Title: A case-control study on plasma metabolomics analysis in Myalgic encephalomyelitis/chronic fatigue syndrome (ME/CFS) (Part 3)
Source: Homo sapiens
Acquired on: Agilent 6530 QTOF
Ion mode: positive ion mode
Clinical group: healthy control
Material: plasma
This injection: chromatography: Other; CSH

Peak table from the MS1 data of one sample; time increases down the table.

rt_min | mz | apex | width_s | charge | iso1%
11.35 | 712.695 | 3.8e3 | 7 | 1 | 57
11.36 | 670.644 | 4.1e3 | 7 | - | -
11.36 | 697.663 | 3.1e3 | 6 | - | -
11.36 | 195.222 | 2.4e3 | 4 | - | -
11.37 | 255.233 | 7.5e3 | 2 | - | -
11.37 | 778.735 | 6.2e3 | 6 | 1 | 70
11.37 | 764.721 | 6.2e3 | 7 | 1 | 76
11.37 | 236.167 | 5.1e3 | 52 | - | -
11.37 | 381.285 | 3.8e3 | 5 | - | -
11.37 | 728.640 | 3.1e3 | 6 | 1 | 48
11.37 | 265.144 | 2.8e3 | 7 | - | -
11.37 | 666.620 | 2.6e3 | 5 | - | -
11.37 | 134.098 | 2.4e3 | 6 | - | -
11.37 | 749.694 | 8.4e3 | 6 | 1 | 71
11.37 | 740.727 | 6.9e3 | 6 | 1 | 51
11.37 | 754.740 | 6.9e3 | 7 | 1 | 59
11.37 | 778.743 | 6.8e3 | 6 | 1 | 64
11.37 | 464.374 | 5.6e3 | 16 | 1 | 34
11.37 | 726.710 | 4.0e3 | 6 | - | -
11.37 | 523.881 | 4.0e3 | 46 | - | -
11.38 | 836.802 | 2.9e3 | 6 | - | -
11.39 | 275.275 | 5.1e3 | 17 | - | -
11.39 | 199.173 | 4.1e3 | 20 | - | -
11.39 | 254.245 | 3.6e3 | 5 | - | -
11.39 | 272.261 | 3.2e3 | 17 | - | -
11.39 | 136.069 | 2.4e3 | 4 | - | -
11.40 | 548.929 | 3.4e3 | 9 | - | -
11.40 | 794.765 | 3.2e3 | 8 | - | -
11.41 | 122.057 | 1.0e4 | 3 | - | -
11.41 | 893.832 | 6.8e3 | 7 | - | -
11.41 | 932.886 | 3.6e3 | 3 | - | -
11.41 | 920.875 | 3.3e3 | 6 | - | -
11.41 | 198.181 | 2.6e3 | 11 | - | -
11.42 | 918.848 | 5.0e3 | 8 | 1 | 75
11.42 | 866.814 | 3.1e3 | 10 | 1 | 73
11.42 | 863.821 | 2.5e3 | 8 | 1 | 85
11.42 | 752.711 | 2.5e3 | 15 | - | -
11.42 | 165.114 | 2.5e3 | 4 | - | -
11.42 | 559.949 | 5.6e3 | 33 | - | -
11.42 | 302.142 | 3.7e3 | 5 | - | -
11.42 | 269.250 | 3.4e3 | 9 | - | -
11.43 | 892.831 | 9.1e3 | 9 | - | -
11.43 | 533.908 | 3.2e3 | 33 | - | -
11.43 | 450.357 | 2.6e3 | 50 | - | -
11.45 | 411.184 | 2.6e3 | 6 | - | -
11.46 | 352.108 | 3.6e3 | 18 | - | -
11.46 | 265.147 | 2.4e3 | 7 | - | -
11.47 | 338.092 | 4.9e3 | 17 | - | -
11.48 | 122.062 | 1.1e4 | 6 | - | -
11.48 | 242.223 | 5.1e3 | 8 | - | -
11.49 | 426.200 | 5.9e3 | 20 | - | -
11.50 | 560.949 | 2.4e3 | 32 | - | -
11.51 | 136.071 | 2.5e3 | 5 | - | -
11.51 | 453.228 | 8.2e3 | 44 | - | -
11.51 | 765.583 | 4.8e3 | 8 | - | -
11.52 | 390.284 | 3.4e3 | 15 | - | -
11.53 | 592.958 | 3.9e3 | 11 | - | -
11.53 | 548.921 | 2.8e3 | 5 | - | -
11.53 | 198.860 | 2.5e3 | 5 | - | -
11.54 | 663.457 | 2.6e3 | 4 | - | -
11.55 | 368.270 | 2.9e3 | 12 | - | -
11.55 | 1249.842 | 2.6e3 | 4 | 1 | 72
11.55 | 230.139 | 2.4e3 | 7 | - | -
11.56 | 122.058 | 1.1e4 | 16 | - | -
11.56 | 159.028 | 2.6e3 | 11 | - | -
11.57 | 136.067 | 3.3e3 | 5 | - | -
11.57 | 390.287 | 3.0e3 | 3 | - | -
11.58 | 135.084 | 6.5e3 | 43 | - | -
11.58 | 198.863 | 2.7e3 | 15 | - | -
11.59 | 934.867 | 6.1e3 | 6 | 1 | 41
11.59 | 134.099 | 2.7e3 | 11 | - | -
11.60 | 533.909 | 3.5e3 | 3 | - | -
11.60 | 258.099 | 3.3e3 | 30 | - | -
11.60 | 250.987 | 2.6e3 | 13 | - | -
11.61 | 948.895 | 3.4e3 | 4 | 1 | 77
11.61 | 151.097 | 2.4e3 | 3 | - | -
11.61 | 990.939 | 1.3e4 | 5 | 1 | 73
11.61 | 950.909 | 1.1e4 | 7 | 1 | 61
11.61 | 1002.939 | 6.6e3 | 6 | 1 | 69
11.61 | 911.803 | 4.6e3 | 5 | 1 | 62
11.61 | 1017.962 | 4.5e3 | 5 | 1 | 44
11.61 | 958.877 | 4.4e3 | 8 | 1 | 90
11.61 | 1016.953 | 4.2e3 | 7 | - | -
11.61 | 962.906 | 4.1e3 | 6 | 1 | 65
11.61 | 440.219 | 4.0e3 | 5 | - | -
11.61 | 922.875 | 3.7e3 | 4 | 1 | 61
11.62 | 964.922 | 8.0e3 | 9 | 1 | 64
11.62 | 242.225 | 7.2e3 | 5 | - | -
11.62 | 535.911 | 5.3e3 | 44 | - | -
11.62 | 254.242 | 4.1e3 | 12 | - | -
11.62 | 199.173 | 3.1e3 | 6 | - | -
11.62 | 936.897 | 3.1e3 | 4 | - | -
11.62 | 545.932 | 2.5e3 | 24 | - | -
11.63 | 924.007 | 3.4e3 | 15 | - | -
11.64 | 256.820 | 4.1e3 | 7 | - | -
11.65 | 470.470 | 4.1e3 | 4 | - | -
11.65 | 136.066 | 2.8e3 | 10 | - | -
11.66 | 606.973 | 4.4e3 | 39 | - | -
11.66 | 456.456 | 3.9e3 | 4 | - | -
11.66 | 254.823 | 3.3e3 | 24 | - | -
11.67 | 140.903 | 2.9e3 | 4 | - | -
11.68 | 464.377 | 7.0e3 | 7 | - | -
11.68 | 267.256 | 5.7e3 | 3 | - | -
11.68 | 356.350 | 4.6e3 | 7 | - | -
11.68 | 302.148 | 4.6e3 | 3 | - | -
11.68 | 782.760 | 3.8e3 | 12 | - | -
11.68 | 1431.346 | 2.7e3 | 4 | - | -
11.70 | 368.274 | 4.5e3 | 6 | - | -
11.70 | 252.227 | 3.9e3 | 44 | - | -
11.70 | 285.257 | 2.8e3 | 4 | - | -
11.71 | 753.719 | 7.3e3 | 10 | - | -
11.71 | 219.208 | 4.1e3 | 5 | 1 | 24
11.72 | 368.271 | 5.0e3 | 13 | - | -
11.72 | 257.227 | 4.4e3 | 5 | - | -
11.72 | 313.289 | 3.5e3 | 5 | - | -
11.72 | 664.456 | 3.4e3 | 7 | - | -
11.72 | 383.327 | 2.8e3 | 3 | - | -
11.73 | 138.127 | 3.8e3 | 41 | - | -
11.73 | 313.286 | 3.3e3 | 7 | - | -
11.73 | 159.031 | 3.0e3 | 8 | - | -
11.74 | 386.376 | 5.9e3 | 5 | 1 | 33
11.74 | 737.694 | 5.2e3 | 6 | - | -
11.74 | 195.122 | 3.8e3 | 17 | - | -
11.74 | 299.267 | 2.9e3 | 4 | - | -
11.74 | 323.200 | 2.4e3 | 3 | - | -
11.75 | 745.625 | 1.0e4 | 7 | 1 | 45
11.75 | 242.122 | 5.6e3 | 4 | - | -
11.75 | 903.527 | 5.0e3 | 5 | 1 | 48
11.75 | 768.745 | 3.5e3 | 12 | - | -
11.75 | 864.837 | 3.4e3 | 6 | - | -
11.75 | 203.178 | 2.9e3 | 4 | - | -
11.75 | 506.420 | 2.8e3 | 12 | - | -
11.75 | 414.263 | 2.6e3 | 4 | - | -
11.75 | 189.162 | 2.5e3 | 6 | - | -
11.76 | 787.609 | 1.1e4 | 5 | 1 | 63
11.76 | 1494.269 | 3.9e3 | 5 | 1 | 107
11.76 | 161.131 | 3.5e3 | 6 | - | -
11.76 | 738.704 | 5.1e3 | 12 | 1 | 42
11.77 | 217.193 | 3.0e3 | 7 | - | -
11.78 | 663.453 | 6.7e3 | 10 | - | -
11.78 | 920.864 | 3.5e3 | 6 | - | -
11.78 | 1431.358 | 3.1e3 | 7 | 1 | 101
11.78 | 230.140 | 3.1e3 | 5 | - | -
11.78 | 242.227 | 3.0e3 | 2 | - | -
11.78 | 258.097 | 2.9e3 | 12 | - | -
11.78 | 368.427 | 2.9e3 | 4 | - | -
11.78 | 853.805 | 2.8e3 | 4 | - | -
11.78 | 924.016 | 2.7e3 | 3 | - | -
11.78 | 419.308 | 2.6e3 | 2 | - | -
11.78 | 825.775 | 2.5e3 | 9 | - | -
11.79 | 946.874 | 3.2e3 | 7 | 1 | 69
11.79 | 178.120 | 3.1e3 | 15 | - | -
11.79 | 440.220 | 2.8e3 | 3 | - | -
11.79 | 961.845 | 2.7e3 | 4 | - | -
11.80 | 413.266 | 8.9e3 | 13 | - | -
11.80 | 338.340 | 3.1e3 | 2 | - | -
11.80 | 754.716 | 2.6e3 | 8 | - | -
11.81 | 796.780 | 7.5e3 | 11 | - | -
11.81 | 188.055 | 4.5e3 | 7 | - | -
11.81 | 465.372 | 2.7e3 | 5 | - | -
11.81 | 778.598 | 2.6e3 | 12 | - | -
11.81 | 978.937 | 4.8e3 | 7 | - | -
11.81 | 435.320 | 4.7e3 | 25 | 1 | 34
11.81 | 738.717 | 3.7e3 | 5 | - | -
11.81 | 338.231 | 2.4e3 | 6 | - | -
11.82 | 752.566 | 3.8e3 | 63 | - | -
11.82 | 1361.367 | 3.1e3 | 2 | 2 | 102
11.82 | 242.121 | 3.0e3 | 4 | - | -
11.82 | 664.467 | 2.6e3 | 6 | - | -
11.83 | 748.039 | 2.4e3 | 32 | - | -
11.84 | 908.862 | 9.4e3 | 7 | - | -
11.84 | 765.577 | 7.1e3 | 54 | - | -
11.84 | 544.920 | 2.6e3 | 5 | - | -
11.85 | 302.146 | 5.8e3 | 16 | - | -
11.85 | 992.957 | 3.4e3 | 8 | - | -
11.86 | 934.878 | 7.1e3 | 5 | - | -
11.86 | 236.165 | 3.6e3 | 6 | - | -
11.86 | 269.248 | 3.1e3 | 5 | - | -
11.86 | 797.792 | 3.0e3 | 5 | - | -
11.86 | 739.711 | 2.8e3 | 5 | - | -
11.86 | 960.883 | 8.8e3 | 5 | - | -
11.86 | 167.150 | 3.0e3 | 4 | - | -
11.87 | 1004.954 | 4.5e3 | 4 | 1 | 78
11.87 | 1030.968 | 3.4e3 | 5 | - | -
11.87 | 371.360 | 3.0e3 | 3 | - | -
11.88 | 909.865 | 7.5e3 | 7 | 1 | 25
11.88 | 935.878 | 5.5e3 | 5 | - | -
11.88 | 979.941 | 4.8e3 | 6 | - | -
11.88 | 1031.973 | 3.9e3 | 5 | - | -
11.88 | 962.898 | 3.6e3 | 5 | - | -
11.88 | 283.264 | 3.3e3 | 32 | - | -
11.88 | 1018.971 | 3.2e3 | 8 | 1 | 83
11.88 | 1044.980 | 3.2e3 | 5 | 1 | 66
11.88 | 339.320 | 3.0e3 | 4 | - | -
11.88 | 230.136 | 2.9e3 | 5 | - | -
11.88 | 993.955 | 2.9e3 | 12 | - | -
11.88 | 766.579 | 2.8e3 | 15 | 1 | 58
11.88 | 853.807 | 2.6e3 | 3 | - | -
11.89 | 199.172 | 3.5e3 | 13 | - | -
11.89 | 986.904 | 3.2e3 | 5 | 1 | 97
